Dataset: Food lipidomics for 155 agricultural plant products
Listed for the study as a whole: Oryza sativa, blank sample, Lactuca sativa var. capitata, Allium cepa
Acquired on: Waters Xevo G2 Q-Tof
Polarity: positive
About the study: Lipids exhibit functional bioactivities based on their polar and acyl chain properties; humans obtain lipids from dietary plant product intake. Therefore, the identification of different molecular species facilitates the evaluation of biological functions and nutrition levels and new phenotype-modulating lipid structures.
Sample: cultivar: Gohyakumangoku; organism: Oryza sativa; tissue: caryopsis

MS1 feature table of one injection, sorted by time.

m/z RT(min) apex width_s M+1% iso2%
255.126 14.01 9.4e2 3 - -
253.144 14.01 8.9e2 4 - -
271.152 14.01 8.3e2 6 - -
257.133 14.01 8.0e2 2 - -
113.056 14.01 7.7e2 2 - -
271.189 14.01 7.3e2 3 - -
243.129 14.01 7.1e2 3 - -
193.119 14.01 6.9e2 2 - -
245.138 14.01 6.7e2 3 - -
199.096 14.01 7.2e2 2 - -
253.182 14.01 6.6e2 11 - -
288.177 14.02 7.3e2 2 - -
134.119 14.02 6.1e2 4 - -
228.130 14.02 6.0e2 5 - -
211.095 14.03 1.2e3 5 - -
272.180 14.03 6.4e2 3 - -
169.124 14.03 6.0e2 8 - -
223.134 14.03 6.8e2 2 - -
170.129 14.04 1.8e3 6 12 -
253.177 14.04 7.1e2 3 - -
209.118 14.04 1.1e3 7 - -
244.154 14.04 7.9e2 4 - -
179.107 14.04 7.8e2 5 - -
153.093 14.05 7.2e2 6 - -
225.157 14.05 6.0e2 2 - -
157.087 14.05 1.1e3 5 - -
251.185 14.05 1.1e3 5 - -
269.140 14.05 7.6e2 4 - -
145.984 14.05 6.8e2 4 - -
183.138 14.05 6.3e2 2 - -
187.097 14.06 1.0e3 4 - -
253.142 14.06 7.6e2 1 - -
115.074 14.06 7.1e2 4 - -
228.198 14.07 1.3e3 23 - -
103.950 14.07 5.9e2 3 - -
165.093 14.07 1.0e3 3 - -
153.089 14.07 9.6e2 2 - -
246.164 14.07 8.5e2 2 - -
179.100 14.08 1.1e3 1 - -
255.192 14.08 7.2e2 2 - -
